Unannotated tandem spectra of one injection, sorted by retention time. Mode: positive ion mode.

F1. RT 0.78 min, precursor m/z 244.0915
85.0926 : 28
113.0325 : 32
130.9672 : 32
156.0836 : 34
160.1125 : 29
163.9607 : 34
170.1236 : 30
185.0983 : 31
189.0398 : 38
199.0613 : 63
207.0586 : 33
221.0302 : 36
230.0835 : 37
244.0912 : 100

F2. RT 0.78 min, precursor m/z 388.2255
146.0652 : 9
149.0217 : 9
183.0955 : 9
184.0951 : 8
191.0372 : 11
199.0922 : 8
204.0682 : 10
228.1200 : 100
229.1187 : 11
265.9737 : 9
273.0637 : 8
322.9472 : 8
331.0084 : 9
359.0541 : 8

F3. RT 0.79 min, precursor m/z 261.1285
106.0490 : 34
125.0967 : 28
132.0948 : 26
172.9439 : 25
188.0305 : 28
191.0179 : 29
195.0105 : 25
211.0035 : 25
216.1282 : 26
226.0919 : 27
230.1378 : 34
243.1346 : 53
244.0969 : 43
261.1309 : 100

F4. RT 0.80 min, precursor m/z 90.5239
75.1028 : 14
79.0176 : 25
88.0231 : 100
88.0926 : 13

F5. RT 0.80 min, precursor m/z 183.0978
97.9668 : 31
98.9689 : 13
118.9455 : 10
123.0458 : 12
136.0767 : 22
141.9572 : 16
142.9659 : 11
143.0617 : 13
152.0647 : 19
153.0202 : 11
159.9752 : 17
161.0623 : 13
161.9633 : 11
183.0983 : 100

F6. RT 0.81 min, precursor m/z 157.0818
97.0635 : 8
100.9408 : 10
102.0656 : 9
110.0693 : 17
111.0750 : 9
112.0842 : 14
126.0621 : 11
128.0745 : 9
133.9768 : 9
139.0764 : 8
151.0423 : 9
155.0283 : 12
155.0506 : 11
157.0806 : 100

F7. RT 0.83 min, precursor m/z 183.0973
83.0486 : 7
97.9690 : 12
114.9659 : 8
117.9816 : 7
125.0585 : 15
132.0518 : 9
141.0573 : 10
141.9600 : 28
143.0569 : 8
143.9562 : 12
152.0700 : 14
152.1499 : 7
159.9671 : 18
183.0983 : 100

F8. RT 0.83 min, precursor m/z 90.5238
79.0174 : 68
87.9806 : 11
88.0209 : 100
88.0702 : 11

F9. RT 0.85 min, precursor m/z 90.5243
79.0167 : 44
82.0234 : 36
87.8985 : 34
87.9657 : 28
88.0217 : 100
88.1132 : 19

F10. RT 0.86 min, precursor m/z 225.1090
117.9810 : 14
120.0786 : 17
132.0329 : 15
137.0908 : 14
167.0659 : 24
179.9783 : 13
181.0666 : 13
187.0172 : 15
188.1280 : 22
189.0969 : 14
191.0670 : 16
207.0571 : 16
210.0617 : 15
225.1115 : 100

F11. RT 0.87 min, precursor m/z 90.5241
79.0152 : 100
80.0278 : 49
88.0232 : 95
88.9992 : 44

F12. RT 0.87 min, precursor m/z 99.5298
79.0197 : 83
79.0922 : 30
86.9996 : 94
88.0221 : 100
90.9815 : 86
97.0303 : 98
97.9914 : 62

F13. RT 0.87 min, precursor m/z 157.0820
96.0740 : 9
97.0284 : 10
97.0656 : 17
105.0714 : 9
109.1018 : 10
110.0727 : 11
112.0873 : 11
113.0599 : 9
118.0423 : 8
123.9993 : 12
146.0482 : 10
147.0311 : 13
154.9938 : 11
157.0824 : 100

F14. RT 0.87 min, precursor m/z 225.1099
97.9657 : 15
127.1147 : 30
143.9942 : 16
161.9661 : 37
167.0303 : 15
167.0873 : 16
169.0840 : 18
182.0805 : 16
184.9221 : 30
185.0141 : 15
185.0412 : 16
188.1404 : 16
198.1327 : 22
225.1103 : 100

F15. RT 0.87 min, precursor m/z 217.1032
106.0304 : 15
117.0669 : 14
130.9989 : 14
145.0517 : 15
166.0184 : 16
172.0889 : 14
173.0772 : 15
187.1154 : 16
195.0485 : 15
198.0651 : 17
199.0611 : 14
200.0254 : 17
200.1295 : 15
217.1053 : 100

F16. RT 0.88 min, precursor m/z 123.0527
79.0179 : 13
88.0206 : 20
89.0273 : 13
91.0252 : 21
97.0225 : 12
99.0245 : 10
102.0276 : 9
104.0067 : 9
105.0755 : 9
106.0038 : 22
106.0263 : 11
111.0391 : 12
120.9422 : 13
123.0542 : 100

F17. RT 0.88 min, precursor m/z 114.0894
87.0627 : 16
97.0656 : 19
106.0161 : 24
109.0395 : 13
114.0910 : 100

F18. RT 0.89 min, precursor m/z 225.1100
99.0462 : 11
127.1304 : 12
142.0175 : 20
143.0000 : 12
143.9591 : 16
160.0317 : 20
161.0631 : 10
167.0852 : 17
185.0114 : 11
185.1035 : 13
187.0745 : 11
188.1295 : 17
206.0886 : 11
225.1122 : 100

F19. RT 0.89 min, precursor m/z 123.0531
79.0179 : 12
79.0710 : 5
81.0548 : 9
82.1064 : 4
88.0220 : 17
91.0214 : 9
100.0251 : 12
102.0316 : 13
105.0775 : 8
107.0267 : 14
109.0374 : 10
111.0343 : 11
123.0552 : 100

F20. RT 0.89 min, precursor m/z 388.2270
137.0886 : 9
183.1048 : 12
184.1016 : 9
205.1012 : 10
207.1414 : 10
215.0525 : 10
228.1210 : 100
229.1230 : 15
229.1664 : 12
233.0745 : 10
243.1233 : 9
275.1392 : 9
347.8514 : 9
371.2152 : 9

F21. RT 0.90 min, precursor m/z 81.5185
79.0175 : 100

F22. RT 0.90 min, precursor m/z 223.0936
120.0821 : 86
136.0797 : 48
143.1023 : 55
149.0555 : 42
162.9673 : 52
166.0805 : 58
172.0027 : 46
179.0611 : 51
182.1100 : 46
187.0310 : 48
192.1250 : 42
211.1044 : 69
213.0724 : 43
223.0946 : 100

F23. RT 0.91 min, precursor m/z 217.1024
97.9892 : 13
141.0832 : 15
142.0446 : 19
157.0802 : 23
164.9096 : 13
170.1205 : 14
171.1369 : 17
183.1129 : 13
194.1216 : 19
196.0731 : 18
199.0972 : 16
201.1835 : 14
207.1296 : 21
217.1019 : 100

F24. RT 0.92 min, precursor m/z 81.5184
79.0161 : 100

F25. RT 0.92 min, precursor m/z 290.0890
112.9877 : 24
137.1024 : 25
142.0209 : 25
165.0553 : 33
198.0903 : 24
202.1077 : 25
214.0732 : 33
226.1032 : 27
229.1328 : 27
236.0378 : 25
244.0841 : 23
262.1066 : 33
275.9680 : 26
290.0916 : 100

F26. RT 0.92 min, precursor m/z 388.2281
148.0777 : 12
149.0198 : 11
183.0980 : 19
205.0581 : 13
210.1076 : 12
211.0954 : 11
227.0828 : 11
228.1201 : 100
229.1226 : 9
230.1251 : 10
289.1650 : 9
295.0017 : 14
312.1509 : 9
350.0518 : 13

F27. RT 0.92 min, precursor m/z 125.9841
81.0690 : 44
84.9619 : 100
85.9611 : 47
102.9696 : 45
106.0200 : 54
107.0842 : 41
109.0226 : 12
110.9764 : 38
113.9290 : 9
115.0235 : 50
116.0503 : 14
117.0731 : 18
124.0367 : 62
125.9816 : 59

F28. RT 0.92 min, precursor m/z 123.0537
79.0160 : 20
82.0234 : 24
88.0213 : 23
91.0250 : 22
97.1007 : 10
97.9892 : 17
98.9847 : 16
102.0314 : 23
102.0837 : 15
105.0651 : 16
111.0376 : 27
112.0356 : 27
116.0954 : 19
123.0553 : 100

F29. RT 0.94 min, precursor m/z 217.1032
95.0465 : 18
101.0066 : 18
115.0533 : 20
129.9801 : 16
153.0248 : 17
159.9910 : 18
168.0680 : 18
182.1096 : 16
189.0364 : 17
199.1336 : 16
200.1431 : 16
201.1156 : 17
209.1105 : 16
217.1041 : 100

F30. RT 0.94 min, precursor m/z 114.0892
84.0655 : 17
93.0066 : 45
95.0465 : 20
102.9864 : 33
111.0434 : 30
111.9871 : 19
114.0913 : 100

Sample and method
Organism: Homo sapiens
Mass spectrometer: maXis
Material: hand skin swab
Extract: ethanol-water (1:1)
Method: maXis Impact, ESI positive
Time: 4 months after first collection (Time2)
Project: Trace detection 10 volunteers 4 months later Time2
